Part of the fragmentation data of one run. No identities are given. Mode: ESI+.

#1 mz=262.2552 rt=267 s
- 157.9590 | 623;
- 169.9719 | 152;
- 175.9573 | 338;
- 190.0262 | 459;
- 203.9195 | 804;
- 217.9332 | 999;
- 221.8780 | 303;
- 234.0137 | 976;
- 234.9664 | 272;
- 244.0208 | 181

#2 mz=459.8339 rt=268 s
- 234.9738 | 84;
- 261.9577 | 162;
- 263.0010 | 95;
- 290.9585 | 999;
- 291.9411 | 277;
- 292.8647 | 65;
- 384.0778 | 86;
- 415.2114 | 100;
- 441.1445 | 106;
- 443.1567 | 592

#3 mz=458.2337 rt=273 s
- 261.9662 | 193;
- 290.9512 | 999;
- 291.9364 | 320;
- 383.9984 | 178;
- 430.1080 | 163;
- 439.1307 | 240;
- 440.2704 | 252;
- 441.0064 | 169;
- 442.1524 | 377;
- 443.0655 | 147

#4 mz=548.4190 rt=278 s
- 177.0577 | 98;
- 205.0914 | 171;
- 249.0206 | 97;
- 487.0680 | 124;
- 503.2254 | 903;
- 504.2029 | 176;
- 513.1674 | 175;
- 531.2141 | 999;
- 532.1940 | 295;
- 533.1855 | 70

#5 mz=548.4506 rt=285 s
- 402.1172 | 309;
- 503.2095 | 406;
- 514.2050 | 209;
- 519.1349 | 241;
- 529.1522 | 171;
- 529.9775 | 171;
- 530.8806 | 199;
- 531.1912 | 999;
- 532.1345 | 423;
- 533.0261 | 223

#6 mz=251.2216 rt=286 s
- 117.0529 | 42;
- 139.0398 | 68;
- 178.0532 | 34;
- 190.0556 | 37;
- 193.1092 | 35;
- 209.0668 | 999;
- 210.1410 | 128;
- 215.1094 | 86;
- 232.0730 | 83;
- 233.1207 | 155

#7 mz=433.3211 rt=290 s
- 171.9562 | 52;
- 195.1698 | 394;
- 196.1705 | 70;
- 223.1220 | 999;
- 224.0569 | 126;
- 251.0862 | 577;
- 252.0869 | 103;
- 397.1353 | 113;
- 404.1004 | 59;
- 415.1540 | 339

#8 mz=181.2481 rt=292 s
- 112.1417 | 962;
- 124.0830 | 262;
- 125.1467 | 191;
- 139.0704 | 471;
- 160.8349 | 199;
- 161.0854 | 999;
- 162.0840 | 486;
- 162.9602 | 450

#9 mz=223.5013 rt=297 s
- 145.0402 | 31;
- 147.1105 | 140;
- 173.0712 | 62;
- 177.0987 | 95;
- 179.1001 | 319;
- 181.0988 | 69;
- 191.0466 | 153;
- 205.0921 | 999;
- 206.0536 | 90

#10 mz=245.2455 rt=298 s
- 121.2351 | 199;
- 138.2070 | 221;
- 173.0218 | 999;
- 177.0533 | 506;
- 228.0202 | 177

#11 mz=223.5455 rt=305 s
- 145.0669 | 55;
- 147.0826 | 131;
- 151.1059 | 58;
- 173.0652 | 77;
- 177.0722 | 135;
- 179.0952 | 400;
- 181.0795 | 87;
- 191.0747 | 114;
- 205.0503 | 999;
- 206.0839 | 89

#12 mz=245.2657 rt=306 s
- 120.1052 | 889;
- 138.0217 | 178;
- 157.0791 | 144;
- 173.0449 | 286;
- 185.0844 | 362;
- 186.1051 | 265;
- 217.1143 | 999;
- 218.1349 | 349;
- 221.8967 | 143;
- 225.9891 | 130

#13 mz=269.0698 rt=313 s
- 139.0882 | 395;
- 141.0751 | 180;
- 167.0612 | 263;
- 183.0256 | 207;
- 185.0391 | 460;
- 207.0653 | 874;
- 209.1137 | 534;
- 225.0927 | 787;
- 233.1052 | 356;
- 251.1107 | 999

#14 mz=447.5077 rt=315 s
- 209.1174 | 227;
- 237.1354 | 999;
- 238.1465 | 221;
- 378.0773 | 207;
- 385.0475 | 300;
- 402.9910 | 273;
- 428.0582 | 359;
- 429.1666 | 338;
- 430.1115 | 171;
- 431.1549 | 446

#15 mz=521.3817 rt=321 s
- 358.1025 | 108;
- 503.1448 | 999;
- 504.1003 | 198

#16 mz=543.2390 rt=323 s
- 253.0016 | 155;
- 338.1052 | 89;
- 398.1129 | 999;
- 399.0870 | 266;
- 483.1191 | 139;
- 498.0977 | 82;
- 523.9993 | 65;
- 525.1257 | 66;
- 526.1217 | 81;
- 527.0864 | 88

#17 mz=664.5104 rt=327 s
- 495.2745 | 165;
- 551.2820 | 641;
- 552.2421 | 299;
- 607.2472 | 999;
- 608.3489 | 445;
- 609.1285 | 171;
- 617.0798 | 171;
- 645.1221 | 495;
- 646.1520 | 292;
- 647.1676 | 475

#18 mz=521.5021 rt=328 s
- 475.8206 | 50;
- 485.1696 | 101;
- 487.1234 | 85;
- 490.9973 | 60;
- 491.8129 | 56;
- 502.1716 | 167;
- 503.1297 | 999;
- 504.1120 | 218;
- 504.9918 | 71;
- 505.1924 | 82

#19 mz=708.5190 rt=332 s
- 484.8501 | 999;
- 485.9149 | 373;
- 487.0039 | 125;
- 595.4169 | 165;
- 595.7348 | 150;
- 597.4825 | 118;
- 662.9963 | 168;
- 679.7989 | 105;
- 689.0627 | 198;
- 690.1735 | 188

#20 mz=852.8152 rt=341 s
- 398.3756 | 286;
- 399.3741 | 160;
- 641.7718 | 46;
- 706.4076 | 772;
- 707.3873 | 999;
- 708.3870 | 501;
- 711.0065 | 86;
- 798.4595 | 49;
- 828.0218 | 102;
- 835.2283 | 71

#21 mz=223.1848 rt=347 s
- 117.1468 | 142;
- 136.1468 | 121;
- 147.0548 | 171;
- 177.0260 | 106;
- 178.1429 | 97;
- 179.1132 | 199;
- 181.0656 | 999;
- 191.0607 | 144;
- 203.9660 | 117;
- 205.0096 | 845

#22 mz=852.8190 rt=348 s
- 515.0278 | 242;
- 706.3680 | 816;
- 707.4000 | 999;
- 708.3828 | 595;
- 806.7766 | 254;
- 833.3031 | 526;
- 834.0628 | 320;
- 835.0439 | 288;
- 839.9594 | 309;
- 843.0384 | 241

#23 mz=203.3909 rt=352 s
- 147.0215 | 359;
- 157.1776 | 207;
- 158.1122 | 60;
- 160.0496 | 346;
- 160.8578 | 146;
- 161.1507 | 220;
- 175.1418 | 999;
- 178.9588 | 333;
- 180.8651 | 259;
- 183.9608 | 410

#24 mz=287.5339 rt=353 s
- 231.0706 | 270;
- 243.0737 | 999;
- 245.0557 | 377;
- 246.9578 | 132;
- 251.0647 | 119;
- 259.9282 | 128;
- 268.2327 | 259;
- 269.1463 | 115;
- 270.1058 | 177;
- 271.0872 | 114

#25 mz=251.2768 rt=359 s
- 139.1120 | 763;
- 163.1348 | 170;
- 167.0921 | 795;
- 168.0899 | 999;
- 177.0735 | 170;
- 191.1252 | 180;
- 193.0645 | 258;
- 205.1099 | 198;
- 209.1102 | 997;
- 233.0940 | 597

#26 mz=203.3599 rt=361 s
- 115.1155 | 234;
- 146.0837 | 210;
- 157.1380 | 100;
- 172.1124 | 197;
- 178.8335 | 186;
- 181.0204 | 201;
- 186.9281 | 999

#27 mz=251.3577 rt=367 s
- 111.1089 | 213;
- 139.0920 | 862;
- 167.0739 | 915;
- 168.0733 | 775;
- 173.0523 | 175;
- 191.0956 | 364;
- 193.0804 | 312;
- 205.0974 | 353;
- 209.0745 | 999;
- 233.0703 | 679

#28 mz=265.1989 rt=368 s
- 139.0661 | 74;
- 175.1210 | 50;
- 177.1381 | 31;
- 203.0745 | 999;
- 204.0912 | 125;
- 219.1136 | 43;
- 247.0573 | 783;
- 248.0481 | 102

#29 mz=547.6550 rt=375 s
- 232.9448 | 70;
- 292.9410 | 69;
- 360.0214 | 223;
- 361.0443 | 43;
- 361.9818 | 109;
- 420.0126 | 999;
- 421.0194 | 198;
- 422.0064 | 370;
- 460.0564 | 78;
- 462.0089 | 48

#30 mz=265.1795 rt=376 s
- 139.0957 | 333;
- 177.0249 | 102;
- 203.0742 | 999;
- 204.0963 | 235;
- 219.0877 | 204;
- 220.0717 | 85;
- 221.0796 | 62;
- 246.0735 | 42;
- 247.0600 | 931;
- 248.0670 | 126

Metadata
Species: Fungi
MS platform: amaZon X
Preparation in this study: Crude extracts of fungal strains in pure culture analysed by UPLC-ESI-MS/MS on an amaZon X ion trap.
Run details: material: crude extract of pure fungal culture; setting: root endosphere isolate; method: UPLC-ESI-MS/MS, amaZon X
Project: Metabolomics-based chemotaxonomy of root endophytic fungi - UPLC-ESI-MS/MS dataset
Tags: Endophytes, Fungi
Repository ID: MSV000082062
